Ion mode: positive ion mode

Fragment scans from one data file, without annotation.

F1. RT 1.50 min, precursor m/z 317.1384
313.085 ... 44, 317.138 ... 100

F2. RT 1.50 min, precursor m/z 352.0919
218.016 ... 23, 220.013 ... 12, 222.010 ... 9, 319.042 ... 59, 320.048 ... 9, 352.092 ... 100

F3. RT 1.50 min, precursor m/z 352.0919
79.022 ... 100, 92.027 ... 67, 259.072 ... 56, 273.925 ... 96, 274.076 ... 34, 283.083 ... 47, 313.084 ... 78

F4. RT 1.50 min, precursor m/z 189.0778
78.014 ... 3, 92.029 ... 2, 146.060 ... 3, 158.060 ... 14, 160.076 ... 14, 174.055 ... 41, 189.078 ... 100

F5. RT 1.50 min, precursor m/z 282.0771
176.009 ... 100, 177.006 ... 19, 179.017 ... 10, 183.995 ... 13, 191.978 ... 8, 219.010 ... 10, 219.973 ... 7, 221.006 ... 6, 228.965 ... 6, 240.987 ... 43
247.005 ... 7, 256.960 ... 55, 258.956 ... 5, 273.963 ... 23

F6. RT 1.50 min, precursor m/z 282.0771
84.960 ... 50, 102.970 ... 8, 105.070 ... 71, 106.074 ... 5, 162.973 ... 21, 180.984 ... 100, 198.995 ... 19, 219.018 ... 8, 237.029 ... 13, 240.988 ... 16
243.070 ... 22, 279.039 ... 24

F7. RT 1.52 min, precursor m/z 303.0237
61.011 ... 29, 62.019 ... 97, 63.018 ... 11, 63.022 ... 30, 137.011 ... 12, 165.006 ... 66, 179.954 ... 11, 180.955 ... 13, 183.017 ... 18, 223.943 ... 41
224.912 ... 22, 224.945 ... 100, 225.009 ... 49, 242.956 ... 22

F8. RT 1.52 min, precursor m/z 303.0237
61.011 ... 21, 62.019 ... 100, 63.019 ... 9, 63.023 ... 22, 71.930 ... 12, 165.007 ... 67, 183.017 ... 17, 223.943 ... 36, 224.911 ... 13, 224.946 ... 94
225.010 ... 42, 241.954 ... 15, 242.956 ... 21

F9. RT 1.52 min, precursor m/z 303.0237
61.011 ... 26, 62.019 ... 100, 63.019 ... 11, 63.023 ... 23, 71.930 ... 12, 165.007 ... 62, 180.956 ... 15, 183.017 ... 20, 223.944 ... 43, 224.912 ... 16
224.946 ... 82, 225.010 ... 41, 241.954 ... 12, 242.957 ... 21

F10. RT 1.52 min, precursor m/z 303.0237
61.011 ... 34, 62.019 ... 100, 63.022 ... 22, 137.011 ... 12, 151.958 ... 11, 155.022 ... 10, 165.006 ... 65, 180.955 ... 14, 183.017 ... 20, 223.943 ... 40
224.911 ... 19, 224.945 ... 89, 225.009 ... 34, 242.956 ... 18

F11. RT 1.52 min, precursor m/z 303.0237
61.011 ... 31, 62.019 ... 100, 63.023 ... 28, 71.930 ... 13, 92.026 ... 20, 165.007 ... 64, 180.956 ... 15, 183.018 ... 20, 223.944 ... 41, 224.912 ... 18
224.946 ... 98, 225.010 ... 54, 241.955 ... 12, 242.957 ... 22

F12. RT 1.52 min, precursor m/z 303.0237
61.011 ... 31, 62.019 ... 92, 63.022 ... 28, 71.930 ... 14, 137.012 ... 15, 159.091 ... 25, 165.007 ... 80, 180.955 ... 15, 183.017 ... 19, 223.943 ... 51
224.911 ... 17, 224.945 ... 100, 225.010 ... 50, 242.956 ... 25

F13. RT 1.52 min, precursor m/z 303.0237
61.011 ... 22, 62.019 ... 88, 63.023 ... 26, 71.930 ... 13, 151.959 ... 11, 165.007 ... 58, 180.955 ... 9, 183.017 ... 21, 223.944 ... 43, 224.912 ... 14
224.946 ... 100, 225.010 ... 38, 241.955 ... 10, 242.957 ... 33

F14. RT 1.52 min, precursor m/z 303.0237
61.011 ... 23, 62.019 ... 91, 63.019 ... 10, 63.022 ... 21, 71.930 ... 12, 137.012 ... 10, 165.007 ... 54, 183.018 ... 18, 223.944 ... 44, 224.911 ... 15
224.946 ... 100, 225.009 ... 36, 241.955 ... 10, 242.956 ... 28

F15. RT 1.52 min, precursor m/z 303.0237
61.011 ... 24, 62.019 ... 98, 63.019 ... 12, 63.022 ... 32, 71.930 ... 14, 137.012 ... 12, 165.007 ... 66, 180.956 ... 14, 183.018 ... 19, 223.944 ... 50
224.911 ... 17, 224.946 ... 100, 225.010 ... 40, 242.957 ... 25

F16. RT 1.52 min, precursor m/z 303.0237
61.011 ... 24, 62.019 ... 97, 63.022 ... 34, 92.029 ... 19, 151.959 ... 11, 165.007 ... 69, 180.956 ... 14, 183.017 ... 21, 223.943 ... 51, 224.911 ... 17
224.945 ... 100, 225.010 ... 49, 241.954 ... 15, 242.957 ... 24

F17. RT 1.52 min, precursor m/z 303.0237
55.935 ... 10, 61.011 ... 16, 62.019 ... 100, 63.019 ... 10, 63.022 ... 28, 71.930 ... 11, 165.006 ... 56, 183.017 ... 18, 223.943 ... 38, 224.911 ... 12
224.945 ... 77, 225.009 ... 27, 241.954 ... 9, 242.956 ... 18

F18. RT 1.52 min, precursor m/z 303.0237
61.011 ... 21, 62.019 ... 91, 63.023 ... 25, 90.948 ... 10, 92.028 ... 14, 165.007 ... 67, 179.954 ... 14, 183.017 ... 21, 223.944 ... 38, 224.912 ... 14
224.946 ... 100, 225.010 ... 53, 241.954 ... 13, 242.956 ... 26

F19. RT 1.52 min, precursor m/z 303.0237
61.011 ... 22, 62.019 ... 93, 63.019 ... 9, 63.023 ... 24, 137.012 ... 9, 165.007 ... 59, 180.956 ... 10, 183.018 ... 19, 223.944 ... 42, 224.912 ... 13
224.946 ... 100, 225.010 ... 45, 241.954 ... 15, 242.957 ... 22

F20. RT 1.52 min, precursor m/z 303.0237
61.011 ... 23, 62.019 ... 83, 63.019 ... 10, 63.022 ... 20, 71.930 ... 10, 92.028 ... 13, 165.007 ... 47, 183.018 ... 18, 223.943 ... 43, 224.912 ... 23
224.945 ... 100, 225.009 ... 45, 241.954 ... 13, 242.956 ... 24

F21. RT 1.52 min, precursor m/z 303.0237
61.011 ... 22, 62.019 ... 100, 63.019 ... 15, 63.022 ... 30, 71.930 ... 18, 92.027 ... 15, 165.007 ... 54, 179.954 ... 14, 183.017 ... 18, 223.943 ... 34
224.912 ... 13, 224.946 ... 94, 225.010 ... 48, 242.957 ... 24

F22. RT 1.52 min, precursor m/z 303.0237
61.011 ... 21, 62.019 ... 100, 63.022 ... 23, 71.930 ... 15, 92.028 ... 11, 165.007 ... 51, 179.953 ... 11, 180.957 ... 17, 183.017 ... 19, 223.944 ... 38
224.911 ... 12, 224.946 ... 93, 225.009 ... 41, 242.956 ... 26

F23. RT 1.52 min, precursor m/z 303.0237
61.011 ... 27, 62.019 ... 96, 63.018 ... 13, 63.022 ... 27, 71.930 ... 11, 137.012 ... 12, 151.959 ... 12, 165.007 ... 54, 183.017 ... 13, 223.943 ... 34
224.910 ... 12, 224.945 ... 100, 225.009 ... 40, 242.956 ... 32

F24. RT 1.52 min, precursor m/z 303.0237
61.011 ... 23, 62.019 ... 92, 63.022 ... 25, 137.012 ... 14, 165.006 ... 55, 179.953 ... 13, 180.955 ... 14, 183.016 ... 27, 223.943 ... 49, 224.911 ... 21
224.945 ... 100, 225.009 ... 56, 241.952 ... 13, 242.957 ... 23

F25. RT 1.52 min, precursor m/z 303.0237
61.011 ... 24, 62.019 ... 100, 63.023 ... 27, 71.930 ... 13, 92.028 ... 24, 165.007 ... 57, 180.957 ... 14, 183.018 ... 11, 223.944 ... 35, 224.912 ... 13
224.946 ... 96, 225.010 ... 40, 241.955 ... 11, 242.958 ... 24

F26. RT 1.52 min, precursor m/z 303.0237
61.011 ... 23, 62.019 ... 83, 63.019 ... 10, 63.023 ... 25, 71.930 ... 12, 165.007 ... 52, 183.018 ... 17, 223.944 ... 46, 224.911 ... 12, 224.946 ... 100
225.009 ... 48, 242.956 ... 23

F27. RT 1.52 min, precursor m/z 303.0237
61.011 ... 16, 62.019 ... 92, 63.019 ... 15, 63.022 ... 27, 71.930 ... 13, 90.948 ... 11, 165.007 ... 64, 183.017 ... 18, 223.943 ... 42, 224.911 ... 12
224.946 ... 100, 225.010 ... 50, 241.954 ... 15, 242.956 ... 18

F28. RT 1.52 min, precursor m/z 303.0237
61.011 ... 17, 62.019 ... 100, 63.019 ... 10, 63.022 ... 26, 92.029 ... 14, 137.012 ... 10, 165.007 ... 54, 180.956 ... 14, 183.017 ... 17, 223.944 ... 43
224.946 ... 84, 225.010 ... 42, 241.954 ... 13, 242.957 ... 24

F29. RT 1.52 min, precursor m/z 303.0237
61.011 ... 23, 62.019 ... 100, 63.022 ... 24, 71.930 ... 14, 90.948 ... 11, 165.007 ... 64, 180.956 ... 13, 183.017 ... 20, 223.944 ... 41, 224.911 ... 15
224.946 ... 87, 225.010 ... 42, 242.956 ... 20

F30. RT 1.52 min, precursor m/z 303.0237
61.011 ... 27, 62.019 ... 94, 63.022 ... 27, 71.930 ... 15, 92.028 ... 15, 137.012 ... 14, 165.007 ... 62, 180.955 ... 17, 183.018 ... 18, 223.944 ... 48
224.911 ... 15, 224.946 ... 100, 225.010 ... 49, 242.956 ... 25
